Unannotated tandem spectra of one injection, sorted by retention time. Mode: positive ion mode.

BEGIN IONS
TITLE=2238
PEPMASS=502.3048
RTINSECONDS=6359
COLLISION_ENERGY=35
441.9924 100
381.0545 91
381.0280 70
465.9725 61
439.4042 60
381.1341 52
184.1835 50
325.2620 43
184.1645 42
181.0501 41
184.1795 39
170.1585 34
170.1473 34
480.2854 34
247.9935 34
441.3315 32
325.1195 31
325.1625 31
END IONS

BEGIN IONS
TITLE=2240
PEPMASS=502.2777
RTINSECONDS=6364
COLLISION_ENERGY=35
381.0542 100
203.9907 39
189.0155 35
270.2741 34
246.8034 34
270.3308 32
196.0774 30
409.0348 28
386.3599 28
473.9674 28
422.2967 27
386.1821 27
264.0214 26
187.9840 26
386.2316 25
135.8670 24
196.0487 23
349.8800 23
END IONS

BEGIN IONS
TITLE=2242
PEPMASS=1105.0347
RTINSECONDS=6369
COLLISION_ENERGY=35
381.0457 100
789.3165 86
850.0223 71
489.6820 56
442.0308 55
555.8361 50
315.6585 49
690.2761 38
441.9995 37
789.5091 36
315.6968 34
555.6178 33
370.8810 32
359.4156 31
295.3684 31
690.5104 31
563.4433 30
574.8890 29
END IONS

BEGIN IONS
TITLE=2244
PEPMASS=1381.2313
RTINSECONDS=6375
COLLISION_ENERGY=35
849.9938 100
502.2787 90
1381.2161 77
1227.7756 69
1104.9694 50
789.2858 49
1124.6289 39
1057.8386 32
1121.8611 31
525.8943 26
649.5120 26
1230.3113 26
850.2971 23
853.0428 23
755.2644 21
650.1714 21
1232.9846 20
789.8618 19
END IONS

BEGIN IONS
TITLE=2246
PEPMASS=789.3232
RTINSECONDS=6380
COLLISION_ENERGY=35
442.0194 100
502.2896 92
736.6843 71
381.0495 62
471.9352 50
723.5221 46
481.7815 38
243.8421 35
455.1418 34
656.3220 32
253.7465 32
276.6979 30
581.2066 30
452.7111 29
253.7377 29
439.5341 28
581.3148 28
649.8195 27
END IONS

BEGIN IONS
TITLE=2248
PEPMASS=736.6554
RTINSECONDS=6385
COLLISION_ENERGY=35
442.0069 100
736.6661 93
581.6121 77
480.4645 68
334.8658 53
690.6113 42
581.3586 40
394.6559 39
413.2075 39
327.3430 38
257.7317 37
388.8982 37
527.9194 36
211.0772 35
205.8914 34
330.9093 34
596.6673 34
257.7575 32
END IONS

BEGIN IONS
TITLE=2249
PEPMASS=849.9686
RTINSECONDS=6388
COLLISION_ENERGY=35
736.6713 100
381.0405 85
442.0061 83
500.2605 45
789.2839 44
230.2114 35
417.9465 31
552.3911 28
275.8448 27
812.5557 26
403.4873 25
228.0680 24
225.0816 24
649.9622 24
816.0866 23
319.9688 22
232.9460 22
552.6004 21
END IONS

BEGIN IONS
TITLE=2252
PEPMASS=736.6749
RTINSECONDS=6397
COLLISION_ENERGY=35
736.6832 100
442.0132 66
425.0161 42
704.9994 31
411.9785 29
651.6269 25
680.8738 22
480.3049 21
204.9913 20
478.4283 20
232.8512 19
428.1552 19
695.3692 19
728.8671 19
465.7971 19
409.0846 19
403.7610 18
311.1341 18
END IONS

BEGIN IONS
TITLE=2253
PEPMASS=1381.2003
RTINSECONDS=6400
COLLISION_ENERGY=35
736.6751 100
502.2841 66
442.0061 43
789.2913 42
685.7039 33
771.8288 30
506.9731 25
772.0255 23
1064.1427 22
581.7905 22
685.4907 22
690.4032 22
690.2374 21
938.5368 21
789.1172 21
581.3311 21
649.7474 19
759.2644 19
END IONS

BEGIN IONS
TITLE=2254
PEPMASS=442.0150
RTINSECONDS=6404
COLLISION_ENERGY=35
256.9854 100
193.2444 98
129.0779 88
409.2475 86
207.1569 85
175.0105 72
328.8507 69
409.1892 60
256.9757 59
178.1476 58
153.8737 53
END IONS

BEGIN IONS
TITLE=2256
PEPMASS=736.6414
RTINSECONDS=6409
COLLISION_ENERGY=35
442.0056 100
502.2769 51
306.9501 33
572.1122 30
538.8967 29
590.2984 28
632.8665 27
650.0891 25
266.1083 23
231.0264 23
413.8636 23
212.9965 22
392.9182 22
392.6588 22
329.4007 22
526.1756 22
223.9596 21
418.3632 21
END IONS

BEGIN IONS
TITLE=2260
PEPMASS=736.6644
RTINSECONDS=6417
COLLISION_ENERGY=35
442.0133 100
502.2883 84
240.2272 47
425.0184 36
247.7745 34
323.9118 32
222.8609 28
616.2637 28
516.3353 28
624.6628 27
396.8580 27
288.2935 27
461.7386 26
460.4110 26
230.0496 26
569.1268 25
454.2563 24
238.2306 24
END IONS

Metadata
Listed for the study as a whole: Petroselinum crispum, blank sample
Mass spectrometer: LTQ-FT (Thermo Fisher Scientific)
Sample: treatment: greenhouse grown, 34S labeled; cultivar: Paramount; tissue: shoot
Project: LC-MS analysis of parsley
